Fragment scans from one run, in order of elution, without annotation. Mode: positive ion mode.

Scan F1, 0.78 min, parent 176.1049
strong (>30%): 159.076 176.104
medium (5-30%): 96.974 97.025 113.073 114.061 115.090 116.075 147.988 157.098 158.080

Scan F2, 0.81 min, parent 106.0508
strong (>30%): 106.049
medium (5-30%): 79.052 91.052
weak (<5%): 88.069

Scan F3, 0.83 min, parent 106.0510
strong (>30%): 106.051
medium (5-30%): 87.959
weak (<5%): 82.216

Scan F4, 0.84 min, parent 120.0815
strong (>30%): 120.083
medium (5-30%): 102.057 102.971

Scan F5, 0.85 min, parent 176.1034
strong (>30%): 159.079 176.105
medium (5-30%): 96.973 113.075 114.053 141.087

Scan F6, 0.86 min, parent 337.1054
strong (>30%): 337.110
medium (5-30%): 110.072 199.087 205.102 217.048 245.085 245.115 263.126 288.044
weak (<5%): 96.972 129.962 160.107 211.238 335.246

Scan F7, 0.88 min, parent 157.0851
strong (>30%): 157.087
medium (5-30%): 106.995 120.981

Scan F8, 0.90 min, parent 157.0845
strong (>30%): 157.082
medium (5-30%): 90.911 102.972 138.940 138.990

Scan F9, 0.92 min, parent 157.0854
strong (>30%): 157.085
medium (5-30%): 97.068 100.046 138.992

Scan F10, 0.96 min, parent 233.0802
strong (>30%): 217.107 233.080
medium (5-30%): 153.096 157.092 163.036 179.102 187.099 192.970 204.899 207.024 215.117 229.788 231.191

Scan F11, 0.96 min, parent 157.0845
strong (>30%): 157.085
medium (5-30%): 110.072 120.976 129.099

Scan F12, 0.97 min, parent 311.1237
strong (>30%): 93.070 165.056 182.170 185.966 200.073 202.077 206.100 245.051 249.898 259.088 261.041 276.052 292.068 308.985

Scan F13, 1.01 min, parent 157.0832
strong (>30%): 157.087
weak (<5%): 140.445 145.434

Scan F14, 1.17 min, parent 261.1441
strong (>30%): 95.089 101.073 126.095 132.101 133.105 145.068 166.134 198.107 204.141 207.134 208.132 213.085 235.092 245.068

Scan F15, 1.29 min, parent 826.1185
strong (>30%): 188.074 622.027
medium (5-30%): 205.108 245.936 310.992 324.961 369.113 395.976 411.966 437.000 457.999 477.991 540.017 624.019

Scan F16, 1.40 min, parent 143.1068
strong (>30%): 143.105
medium (5-30%): 97.062 98.099 115.084 124.014 125.092 126.097
weak (<5%): 134.998

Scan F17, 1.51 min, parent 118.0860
strong (>30%): 118.086 118.120
medium (5-30%): 117.860 118.062

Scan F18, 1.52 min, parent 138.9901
strong (>30%): 84.958 138.988
medium (5-30%): 102.966

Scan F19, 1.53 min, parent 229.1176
strong (>30%): 89.062 116.073 143.122 183.113
medium (5-30%): 86.866 99.041 117.996 118.084 149.057 183.966 184.113 211.101

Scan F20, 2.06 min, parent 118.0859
strong (>30%): 118.087
medium (5-30%): 100.076

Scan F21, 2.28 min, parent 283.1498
strong (>30%): 283.151
medium (5-30%): 133.044 135.080 141.093 161.095 183.103 197.126 209.125 210.056 231.066 238.055 239.145 264.094 265.116

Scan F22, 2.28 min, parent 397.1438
strong (>30%): 133.969 167.077 210.076 227.105 234.086 281.155 359.116 395.186
medium (5-30%): 116.114 186.082 343.180 352.179 361.179 377.172

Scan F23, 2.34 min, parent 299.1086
strong (>30%): 133.092 174.062 177.100 183.064 187.071 203.066 206.113 233.110 239.103 281.102 297.118
medium (5-30%): 245.120 266.072 283.083

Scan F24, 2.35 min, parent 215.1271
strong (>30%): 215.131
medium (5-30%): 95.084 139.113 141.094 181.074 198.150 199.060
weak (<5%): 155.158

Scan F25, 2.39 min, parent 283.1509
strong (>30%): 283.150
medium (5-30%): 189.091 197.109 236.143 248.127 265.144 266.180 281.139 281.183
weak (<5%): 191.104 242.200 247.130 265.109 267.153

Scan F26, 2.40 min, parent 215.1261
strong (>30%): 215.126
medium (5-30%): 135.118 167.145 179.108 197.096
weak (<5%): 158.019

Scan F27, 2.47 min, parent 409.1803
strong (>30%): 409.181
medium (5-30%): 127.075 184.093 223.132 227.079 230.100 249.116 251.132 268.082 282.123 331.151 350.190 391.167 407.190

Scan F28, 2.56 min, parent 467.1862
strong (>30%): 87.042 116.048 207.038 229.102 237.108 267.123 274.129 281.127 283.156 313.095 315.097 349.173 462.235 465.231

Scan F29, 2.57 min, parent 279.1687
strong (>30%): 86.095 118.083 120.082 121.073 128.077 133.099 166.081 168.109 177.086 215.124 233.074 234.993 236.998 262.067

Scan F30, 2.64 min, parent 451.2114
strong (>30%): 451.212
medium (5-30%): 141.126 164.076 183.110 188.086 246.115 267.106 267.148 329.129 347.129 393.213 433.220 449.220 449.283

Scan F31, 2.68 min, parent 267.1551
strong (>30%): 249.110 267.154
medium (5-30%): 187.072 250.115
weak (<5%): 204.077

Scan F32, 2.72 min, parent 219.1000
strong (>30%): 219.098
medium (5-30%): 91.057 109.098 129.070 159.082 163.072 170.065 174.122 179.102 183.098 185.061 185.125 201.095 217.102

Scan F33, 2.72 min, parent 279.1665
strong (>30%): 86.100 107.049 118.092 131.048 159.069 160.999 181.057 211.078 219.021 232.081 242.927 259.052 260.120 261.158

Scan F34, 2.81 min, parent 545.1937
strong (>30%): 181.048 283.153 542.264 545.195
medium (5-30%): 119.087 156.068 157.082 182.054 273.074 311.070 317.165 337.108 399.243 421.181

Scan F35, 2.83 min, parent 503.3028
strong (>30%): 133.069 133.080 167.109 177.114 181.055 221.139 249.117 261.158 303.125 314.211 356.163 415.240 500.273 501.181

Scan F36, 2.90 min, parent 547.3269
strong (>30%): 177.111 283.169 545.198 547.325
medium (5-30%): 90.062 133.083 167.068 211.091 234.094 251.112 285.134 327.197 371.234 445.179

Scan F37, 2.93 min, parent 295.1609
strong (>30%): 139.046 295.160
medium (5-30%): 111.077 133.055 161.093 181.051 181.080 197.042 202.053 213.127 236.072 258.102 277.203 293.133

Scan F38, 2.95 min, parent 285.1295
strong (>30%): 227.076 255.057 285.127
medium (5-30%): 107.085 152.064 191.102 211.089 230.103 231.138 248.120 249.114 251.108 267.158 283.129

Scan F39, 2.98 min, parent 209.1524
strong (>30%): 173.129 209.150
medium (5-30%): 103.061 119.055 121.096 127.081 127.109 133.099 149.132 150.133 151.109 165.128 167.142 177.054

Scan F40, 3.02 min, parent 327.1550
strong (>30%): 133.065 145.063 181.047 219.079 263.096 291.103 296.127 311.124 325.198 327.154
medium (5-30%): 163.077 191.144 265.152 283.118

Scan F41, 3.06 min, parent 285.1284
strong (>30%): 285.126
medium (5-30%): 112.084 147.082 170.115 171.137 181.121 187.167 229.045 239.064 242.093 251.125 254.024 269.143 283.143

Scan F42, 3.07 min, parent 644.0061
strong (>30%): 644.002
medium (5-30%): 120.085 159.108 161.094 223.088 253.139 271.093 309.104 323.157 381.185 397.187 569.250 629.333 640.993

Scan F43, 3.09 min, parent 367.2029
strong (>30%): 367.206
medium (5-30%): 149.093 218.122 236.139 348.178 349.172 349.207 365.151 365.191
weak (<5%): 97.069 135.041 161.053 175.069 269.102

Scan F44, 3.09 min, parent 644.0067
strong (>30%): 644.009
medium (5-30%): 153.028 153.048 163.038 203.071 205.083 217.113 231.096 299.174 307.151 325.075 383.200 626.296 642.343

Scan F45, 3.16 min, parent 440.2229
strong (>30%): 163.071 166.086 167.070 438.256
medium (5-30%): 191.027 207.093 241.112 259.200 264.144 376.224 387.181 405.191 407.197 424.202

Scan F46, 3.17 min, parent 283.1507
strong (>30%): 283.150
medium (5-30%): 99.044 111.082 147.080 151.147 164.075 173.092 175.115 181.048 183.103 188.138 223.211 253.081 263.086

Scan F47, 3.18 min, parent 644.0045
strong (>30%): 644.002
medium (5-30%): 95.046 102.053 181.044 185.078 263.152 267.023 296.104 303.041 343.100 359.149 382.203 511.267 641.319

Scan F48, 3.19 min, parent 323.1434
strong (>30%): 101.059 223.139 281.117 289.179 305.169 321.126 321.173 323.144
medium (5-30%): 96.088 99.042 121.074 204.128 235.069 307.180

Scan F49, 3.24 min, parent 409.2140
strong (>30%): 407.200 409.218
medium (5-30%): 121.109 163.106 189.127 209.155 218.910 227.102 235.028 235.108 238.104 251.118 341.128 407.168

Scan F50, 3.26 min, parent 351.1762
strong (>30%): 351.179
medium (5-30%): 201.114 202.012 202.121 215.126 275.162 286.106 293.133 333.174 335.212 349.159
weak (<5%): 238.070 334.170 349.191

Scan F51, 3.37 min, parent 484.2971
strong (>30%): 484.298
medium (5-30%): 85.029 156.079 177.056 279.167 329.104 332.106 352.185 411.220 420.284 429.172 466.288 482.175 482.273

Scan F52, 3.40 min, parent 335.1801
strong (>30%): 335.182
medium (5-30%): 107.083 168.070 177.130 197.106 203.109 219.111 282.166 299.194 303.079 319.076 319.151 333.169 333.219

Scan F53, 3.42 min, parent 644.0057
strong (>30%): 644.009
medium (5-30%): 119.084 181.051 193.156 201.195 238.064 242.184 270.138 307.158 373.112 394.119 444.187 611.346 631.211

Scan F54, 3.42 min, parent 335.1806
strong (>30%): 335.179
medium (5-30%): 109.059 168.103 198.087 201.055 224.097 237.135 241.076 245.125 253.146 289.128 316.230 317.173 322.076

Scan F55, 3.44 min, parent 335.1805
strong (>30%): 335.179
medium (5-30%): 84.079 128.078 144.074 166.061 187.121 210.132 227.155 235.089 299.081 333.124 333.176 333.206 333.226

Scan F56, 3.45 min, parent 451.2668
strong (>30%): 449.232 451.262
medium (5-30%): 81.073 127.111 183.101 195.072 209.080 224.054 235.059 239.099 267.122 329.111 375.213 433.198

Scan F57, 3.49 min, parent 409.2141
strong (>30%): 407.202 409.214
medium (5-30%): 97.028 125.098 151.108 156.094 193.086 251.119 296.923 300.131 311.094 319.191 347.209 407.245

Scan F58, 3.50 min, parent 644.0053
strong (>30%): 644.004
medium (5-30%): 151.037 169.063 170.049 180.070 220.083 227.111 283.077 295.082 313.095 334.188 378.171 641.351 642.352

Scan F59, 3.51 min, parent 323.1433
strong (>30%): 323.145
medium (5-30%): 95.086 129.047 147.064 202.152 204.143 207.101 223.093 225.144 229.127 304.194 305.128 306.200 313.162

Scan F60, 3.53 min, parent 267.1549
strong (>30%): 267.152
medium (5-30%): 95.084 120.089 165.094 169.119 171.111 181.121 192.070 209.135 209.156 233.146 245.104 249.947 259.090

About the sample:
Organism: Homo sapiens
Instrument: maXis
Preparation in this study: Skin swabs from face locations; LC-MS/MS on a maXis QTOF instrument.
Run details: time: end of washout, week 4; treatment: no cleanser (washout, water only); material: facial skin swab
Dataset: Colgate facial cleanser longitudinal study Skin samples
